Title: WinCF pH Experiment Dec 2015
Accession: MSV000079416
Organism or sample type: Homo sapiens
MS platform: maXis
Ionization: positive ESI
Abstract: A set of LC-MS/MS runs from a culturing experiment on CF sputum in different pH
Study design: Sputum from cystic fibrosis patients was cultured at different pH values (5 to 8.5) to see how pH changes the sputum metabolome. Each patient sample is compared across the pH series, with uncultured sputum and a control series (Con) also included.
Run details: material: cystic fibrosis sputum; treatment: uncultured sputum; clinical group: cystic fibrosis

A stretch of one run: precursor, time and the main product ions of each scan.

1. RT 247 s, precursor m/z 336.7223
102.051 (107) | 120.079 (375) | 129.098 (172) | 130.113 (111) | 132.103 (473) | 155.080 (179) | 186.132 (138) | 187.143 (276) | 188.066 (172) | 197.102 (298) | 212.103 (125) | 213.145 (163) | 214.126 (293) | 231.157 (127) | 233.164 (112) | 234.065 (132) | 234.150 (156) | 238.026 (140) | 267.171 (117) | 268.168 (114) | 281.127 (114) | 282.195 (181) | 299.219 (784) | 300.218 (195) | 326.230 (176) | 326.662 (115) | 327.214 (1000) | 331.220 (115)

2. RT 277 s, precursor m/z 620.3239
116.073 (196) | 120.082 (376) | 121.931 (209) | 132.105 (209) | 147.110 (193) | 153.057 (271) | 202.083 (258) | 207.110 (1000) | 208.105 (301) | 234.159 (190) | 235.107 (971) | 237.088 (239) | 246.126 (229) | 250.112 (212) | 288.204 (268) | 329.690 (203) | 334.179 (451) | 362.279 (212) | 376.187 (206) | 387.933 (242) | 409.275 (190) | 417.248 (229) | 420.210 (222) | 473.270 (199) | 497.191 (209) | 562.238 (193) | 564.316 (314) | 566.342 (193)

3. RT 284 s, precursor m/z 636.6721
111.086 (145) | 120.079 (495) | 136.076 (145) | 141.100 (143) | 143.081 (132) | 159.092 (118) | 168.068 (134) | 182.079 (222) | 187.073 (210) | 199.182 (122) | 219.148 (1000) | 221.108 (122) | 247.143 (330) | 248.147 (238) | 262.102 (147) | 263.149 (134) | 264.141 (159) | 315.170 (130) | 352.684 (141) | 387.717 (126) | 437.204 (130) | 446.749 (134) | 459.192 (128) | 476.221 (185) | 508.240 (143) | 513.204 (130) | 522.823 (151) | 587.816 (151)

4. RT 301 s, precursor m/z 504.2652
119.047 (100) | 119.081 (134) | 120.088 (167) | 149.048 (115) | 153.128 (102) | 185.164 (109) | 186.092 (96) | 197.128 (96) | 227.155 (121) | 232.171 (123) | 232.995 (115) | 256.140 (157) | 264.263 (131) | 287.074 (115) | 306.983 (106) | 346.958 (104) | 352.098 (129) | 362.294 (102) | 392.216 (131) | 396.210 (113) | 419.228 (121) | 422.045 (165) | 430.104 (142) | 437.827 (117) | 478.343 (104) | 486.157 (111) | 499.956 (117) | 504.263 (1000)

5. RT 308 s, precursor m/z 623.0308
88.039 (239) | 101.077 (267) | 110.072 (486) | 120.083 (554) | 140.070 (255) | 154.067 (239) | 161.091 (223) | 183.110 (227) | 186.964 (263) | 220.154 (219) | 245.092 (227) | 256.160 (231) | 267.111 (239) | 267.156 (287) | 276.137 (263) | 297.114 (311) | 312.118 (243) | 416.242 (223) | 439.243 (279) | 449.729 (259) | 472.259 (263) | 473.245 (299) | 520.920 (235) | 539.999 (339) | 544.400 (255) | 558.672 (267) | 564.253 (235) | 623.031 (1000)

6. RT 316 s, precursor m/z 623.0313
114.094 (335) | 116.079 (229) | 120.079 (346) | 129.099 (391) | 159.089 (293) | 168.004 (241) | 172.094 (218) | 177.087 (214) | 228.136 (244) | 242.144 (222) | 245.154 (226) | 251.144 (237) | 251.188 (226) | 264.172 (226) | 266.124 (229) | 272.085 (229) | 279.147 (211) | 329.961 (207) | 358.946 (229) | 360.148 (218) | 415.965 (203) | 437.184 (335) | 455.983 (252) | 477.994 (308) | 478.307 (207) | 497.301 (237) | 540.008 (511) | 623.026 (1000)

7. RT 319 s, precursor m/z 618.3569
120.082 (689) | 132.103 (824) | 152.058 (933) | 159.089 (811) | 164.921 (757) | 175.120 (824) | 184.100 (648) | 202.080 (892) | 216.138 (662) | 227.173 (933) | 232.071 (919) | 232.168 (662) | 234.127 (1000) | 245.120 (703) | 249.114 (824) | 277.837 (865) | 279.164 (622) | 303.213 (797) | 355.059 (703) | 445.255 (757) | 477.840 (676) | 479.240 (729) | 493.320 (648) | 499.223 (716) | 541.232 (676) | 576.278 (716) | 580.121 (729) | 601.336 (676)

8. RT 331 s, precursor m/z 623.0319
119.087 (204) | 123.075 (191) | 124.039 (207) | 177.101 (211) | 189.097 (251) | 197.126 (184) | 201.131 (201) | 202.077 (191) | 215.138 (184) | 239.147 (228) | 245.157 (194) | 251.144 (244) | 271.203 (211) | 275.941 (207) | 413.974 (197) | 437.187 (518) | 438.219 (194) | 444.818 (197) | 458.740 (204) | 470.278 (207) | 476.216 (231) | 535.273 (218) | 539.268 (197) | 540.008 (304) | 558.070 (214) | 560.030 (218) | 571.344 (218) | 623.032 (1000)

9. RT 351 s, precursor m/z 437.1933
97.106 (66) | 119.084 (63) | 120.084 (55) | 121.064 (56) | 123.045 (52) | 133.064 (66) | 156.092 (51) | 162.946 (62) | 168.024 (50) | 168.854 (62) | 188.148 (57) | 191.003 (58) | 201.095 (66) | 202.105 (57) | 213.088 (58) | 214.068 (53) | 229.086 (56) | 231.115 (63) | 240.141 (57) | 252.157 (51) | 287.000 (50) | 303.123 (157) | 303.950 (57) | 304.122 (69) | 374.262 (57) | 391.787 (54) | 406.906 (50) | 437.192 (1000)

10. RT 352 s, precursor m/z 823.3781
115.072 (116) | 129.101 (116) | 136.073 (101) | 143.119 (110) | 147.110 (97) | 179.082 (152) | 180.140 (99) | 184.072 (183) | 203.107 (132) | 211.152 (132) | 231.118 (114) | 244.134 (99) | 257.105 (119) | 272.180 (116) | 308.096 (103) | 366.149 (103) | 396.179 (125) | 398.144 (114) | 398.259 (108) | 409.180 (134) | 425.106 (106) | 437.193 (1000) | 438.195 (418) | 576.440 (138) | 593.992 (103) | 631.069 (101) | 650.736 (105) | 799.215 (97)

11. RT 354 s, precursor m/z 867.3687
97.104 (172) | 119.088 (123) | 120.062 (125) | 129.106 (136) | 181.094 (188) | 189.101 (109) | 198.051 (125) | 211.143 (170) | 219.111 (116) | 228.136 (123) | 240.128 (118) | 264.269 (107) | 265.165 (134) | 348.185 (127) | 357.047 (118) | 433.993 (152) | 436.768 (107) | 437.191 (326) | 438.189 (154) | 439.197 (107) | 453.169 (1000) | 454.170 (625) | 455.167 (301) | 457.013 (123) | 566.976 (121) | 567.672 (123) | 577.304 (109) | 618.631 (154)

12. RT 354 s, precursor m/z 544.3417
111.117 (108) | 118.088 (121) | 119.084 (213) | 120.971 (148) | 126.059 (121) | 127.075 (119) | 129.053 (130) | 129.101 (124) | 135.079 (114) | 146.979 (180) | 147.987 (112) | 165.094 (144) | 167.142 (106) | 183.011 (110) | 184.073 (1000) | 208.001 (205) | 265.242 (159) | 271.056 (108) | 279.107 (106) | 339.289 (187) | 346.862 (104) | 351.174 (112) | 363.336 (117) | 448.204 (122) | 459.244 (157) | 483.241 (164) | 485.265 (114) | 511.122 (110)

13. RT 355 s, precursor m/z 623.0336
120.077 (443) | 127.095 (456) | 147.118 (392) | 209.101 (367) | 260.941 (392) | 264.165 (342) | 265.259 (367) | 279.137 (405) | 283.025 (354) | 294.164 (361) | 301.139 (361) | 343.984 (367) | 361.273 (348) | 363.285 (563) | 363.292 (373) | 382.848 (348) | 437.193 (829) | 443.259 (399) | 443.369 (462) | 445.167 (354) | 474.222 (424) | 477.994 (525) | 485.974 (354) | 507.241 (335) | 507.751 (329) | 540.006 (772) | 619.423 (361) | 623.036 (1000)

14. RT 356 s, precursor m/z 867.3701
136.075 (25) | 196.863 (26) | 234.113 (25) | 309.314 (33) | 313.186 (32) | 357.283 (24) | 437.190 (26) | 451.015 (26) | 453.112 (28) | 453.166 (1000) | 453.244 (34) | 453.954 (26) | 454.170 (377) | 454.242 (26) | 454.270 (37) | 455.164 (136) | 457.234 (24) | 486.719 (28) | 494.349 (34) | 524.323 (24) | 585.101 (24) | 599.513 (24) | 612.333 (24) | 617.129 (33) | 665.140 (29) | 700.311 (31) | 748.131 (26) | 784.113 (29)

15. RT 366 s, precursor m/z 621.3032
129.059 (72) | 138.056 (91) | 167.113 (72) | 185.134 (66) | 187.149 (70) | 203.180 (115) | 205.192 (68) | 213.167 (70) | 249.156 (109) | 265.177 (64) | 269.194 (61) | 269.231 (88) | 277.151 (71) | 283.014 (78) | 303.226 (62) | 311.128 (114) | 337.193 (58) | 341.669 (66) | 361.273 (1000) | 361.333 (69) | 362.278 (253) | 363.282 (97) | 365.138 (71) | 414.208 (59) | 419.212 (59) | 473.211 (60) | 479.736 (70) | 619.285 (79)

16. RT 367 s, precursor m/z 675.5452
127.061 (98) | 145.061 (110) | 159.081 (85) | 177.111 (92) | 184.072 (1000) | 203.087 (103) | 215.110 (95) | 239.113 (82) | 243.132 (105) | 261.060 (136) | 261.870 (85) | 273.145 (80) | 355.234 (87) | 365.696 (95) | 370.158 (87) | 437.187 (134) | 438.194 (87) | 442.223 (88) | 447.131 (121) | 453.323 (85) | 476.094 (90) | 517.125 (87) | 552.752 (80) | 571.087 (90) | 620.293 (90) | 629.272 (98) | 659.762 (111) | 675.543 (193)

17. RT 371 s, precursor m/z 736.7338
104.107 (129) | 141.067 (137) | 161.096 (167) | 162.104 (160) | 184.072 (629) | 185.076 (204) | 249.157 (240) | 251.144 (144) | 314.140 (238) | 323.254 (179) | 332.154 (137) | 337.101 (285) | 338.104 (137) | 338.139 (135) | 348.188 (185) | 415.217 (152) | 425.229 (135) | 437.192 (1000) | 439.204 (300) | 469.253 (152) | 484.282 (133) | 485.225 (165) | 496.330 (131) | 556.294 (148) | 580.250 (133) | 627.289 (131) | 652.349 (150) | 734.569 (433)

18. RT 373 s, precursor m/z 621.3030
95.091 (486) | 105.107 (404) | 107.087 (445) | 123.073 (397) | 129.102 (507) | 151.111 (445) | 153.131 (493) | 186.136 (390) | 195.055 (384) | 203.175 (794) | 213.158 (384) | 238.121 (425) | 269.220 (562) | 299.259 (418) | 307.217 (507) | 335.068 (623) | 351.956 (397) | 361.273 (1000) | 362.281 (671) | 364.288 (507) | 420.723 (493) | 437.196 (1000) | 475.206 (678) | 478.926 (390) | 540.005 (555) | 541.025 (411) | 576.167 (411) | 619.305 (459)

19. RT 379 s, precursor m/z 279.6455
104.108 (418) | 111.080 (206) | 112.991 (381) | 118.924 (162) | 121.086 (150) | 124.997 (708) | 133.063 (152) | 136.930 (287) | 141.052 (170) | 149.022 (297) | 154.941 (305) | 166.063 (172) | 170.082 (187) | 172.955 (162) | 180.954 (229) | 181.024 (374) | 184.073 (1000) | 210.965 (496) | 224.053 (155) | 224.097 (172) | 228.976 (322) | 229.989 (165) | 236.076 (182) | 240.098 (361) | 242.060 (177) | 246.042 (162) | 250.112 (167) | 273.135 (152)

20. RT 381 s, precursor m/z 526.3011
59.067 (30) | 95.086 (37) | 98.984 (66) | 104.107 (44) | 106.052 (35) | 106.112 (38) | 109.101 (33) | 121.102 (38) | 123.117 (41) | 124.997 (46) | 135.115 (43) | 136.119 (27) | 155.009 (74) | 156.023 (30) | 164.004 (37) | 173.019 (53) | 184.072 (398) | 185.076 (173) | 186.078 (76) | 247.244 (29) | 265.253 (39) | 338.275 (42) | 339.287 (1000) | 340.292 (216) | 341.298 (87) | 352.280 (85) | 353.283 (43) | 481.230 (30)

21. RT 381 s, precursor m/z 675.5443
98.980 (50) | 104.107 (219) | 131.072 (52) | 133.086 (58) | 146.983 (120) | 149.138 (70) | 177.114 (60) | 184.072 (1000) | 185.074 (76) | 197.092 (55) | 199.107 (63) | 201.109 (57) | 242.122 (56) | 247.088 (60) | 262.092 (51) | 283.134 (64) | 294.242 (64) | 339.292 (70) | 396.151 (58) | 438.203 (52) | 497.780 (71) | 523.182 (89) | 523.218 (51) | 541.227 (54) | 547.279 (60) | 562.809 (58) | 609.076 (54) | 675.536 (53)

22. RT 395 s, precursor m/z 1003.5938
104.108 (128) | 184.074 (129) | 237.122 (82) | 260.055 (65) | 313.271 (62) | 337.266 (79) | 339.288 (1000) | 340.291 (116) | 341.300 (123) | 363.251 (59) | 365.141 (65) | 462.297 (112) | 471.257 (61) | 480.308 (650) | 481.310 (172) | 482.312 (124) | 483.317 (61) | 522.356 (396) | 523.355 (160) | 523.518 (59) | 524.294 (156) | 525.307 (101) | 526.269 (62) | 544.334 (128) | 544.422 (78) | 545.327 (61) | 605.368 (63) | 622.235 (62)

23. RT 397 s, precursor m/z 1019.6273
104.109 (205) | 106.057 (148) | 184.069 (73) | 185.115 (107) | 200.101 (110) | 257.121 (68) | 339.295 (89) | 341.305 (84) | 478.329 (84) | 496.338 (1000) | 497.345 (420) | 498.333 (233) | 500.263 (64) | 522.352 (352) | 523.357 (111) | 524.297 (102) | 534.305 (94) | 540.025 (72) | 544.340 (73) | 545.397 (64) | 547.279 (75) | 584.289 (89) | 594.350 (65) | 624.211 (61) | 741.978 (61) | 993.703 (76) | 1015.617 (70) | 1017.685 (91)

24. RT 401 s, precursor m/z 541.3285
101.073 (48) | 104.108 (238) | 105.111 (60) | 146.982 (271) | 183.043 (50) | 185.071 (50) | 240.099 (65) | 245.110 (46) | 270.313 (53) | 281.153 (60) | 286.320 (44) | 290.164 (58) | 323.035 (46) | 327.195 (46) | 339.292 (80) | 365.141 (45) | 374.184 (59) | 414.880 (49) | 433.483 (64) | 441.332 (62) | 457.298 (45) | 483.138 (51) | 485.264 (1000) | 486.273 (195) | 498.113 (45) | 504.269 (59) | 523.341 (45) | 538.596 (63)

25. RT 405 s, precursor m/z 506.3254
104.108 (441) | 123.113 (156) | 125.097 (105) | 137.128 (243) | 145.099 (100) | 148.119 (124) | 151.154 (111) | 167.147 (119) | 184.072 (164) | 185.016 (111) | 193.163 (108) | 221.186 (150) | 264.265 (116) | 282.276 (164) | 286.303 (113) | 291.276 (106) | 292.275 (103) | 341.305 (128) | 365.304 (1000) | 365.368 (122) | 366.306 (158) | 367.322 (177) | 394.207 (122) | 394.988 (100) | 421.213 (100) | 445.273 (147) | 461.262 (382) | 462.287 (105)

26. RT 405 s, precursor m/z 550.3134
104.108 (90) | 120.086 (91) | 133.066 (90) | 135.117 (77) | 167.975 (79) | 173.126 (88) | 176.828 (115) | 184.072 (1000) | 189.049 (83) | 194.998 (77) | 209.151 (79) | 242.292 (126) | 260.890 (79) | 267.097 (76) | 271.328 (80) | 286.311 (84) | 339.288 (77) | 346.192 (80) | 359.266 (86) | 365.303 (271) | 366.302 (174) | 367.315 (122) | 368.341 (94) | 378.295 (197) | 379.425 (84) | 419.195 (95) | 494.919 (88) | 500.165 (77)

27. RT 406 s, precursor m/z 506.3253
76.927 (254) | 95.089 (254) | 104.109 (578) | 105.112 (556) | 107.087 (388) | 111.119 (354) | 123.122 (241) | 182.047 (280) | 184.074 (616) | 203.189 (228) | 229.116 (241) | 264.270 (604) | 266.279 (237) | 281.137 (233) | 365.301 (1000) | 366.307 (349) | 367.291 (246) | 367.323 (349) | 369.233 (233) | 371.767 (246) | 429.334 (276) | 445.272 (901) | 446.291 (414) | 453.265 (345) | 460.262 (246) | 461.263 (612) | 476.329 (280) | 497.829 (237)

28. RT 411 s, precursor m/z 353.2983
109.102 (140) | 111.040 (130) | 113.020 (149) | 121.072 (145) | 126.003 (161) | 131.097 (159) | 169.116 (149) | 183.132 (140) | 184.071 (1000) | 185.079 (513) | 212.914 (128) | 219.205 (137) | 230.113 (128) | 242.902 (133) | 262.249 (323) | 264.264 (137) | 265.275 (145) | 274.184 (130) | 280.261 (125) | 294.208 (161) | 295.208 (149) | 305.026 (135) | 325.341 (173) | 331.211 (205) | 333.201 (125) | 344.308 (157) | 351.181 (137) | 351.206 (130)

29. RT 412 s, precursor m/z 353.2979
95.097 (58) | 123.117 (97) | 160.083 (76) | 175.148 (86) | 177.058 (62) | 184.072 (1000) | 193.188 (58) | 223.167 (72) | 239.054 (84) | 252.115 (69) | 262.252 (206) | 263.253 (121) | 264.267 (104) | 265.275 (81) | 266.273 (59) | 284.299 (108) | 295.143 (62) | 310.305 (69) | 311.272 (66) | 312.177 (62) | 314.183 (89) | 324.323 (72) | 325.319 (65) | 325.362 (81) | 333.226 (69) | 335.003 (62) | 337.255 (69) | 338.337 (73)

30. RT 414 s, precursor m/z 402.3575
95.091 (89) | 108.089 (118) | 144.103 (144) | 153.092 (99) | 156.040 (130) | 161.058 (107) | 170.912 (101) | 181.032 (95) | 184.075 (199) | 221.217 (120) | 233.120 (95) | 259.028 (108) | 260.963 (122) | 264.266 (197) | 264.906 (118) | 266.279 (209) | 283.262 (1000) | 283.298 (120) | 284.265 (310) | 307.046 (122) | 308.054 (108) | 321.210 (107) | 322.350 (110) | 331.219 (138) | 339.221 (168) | 350.191 (97) | 356.202 (128) | 369.309 (97)
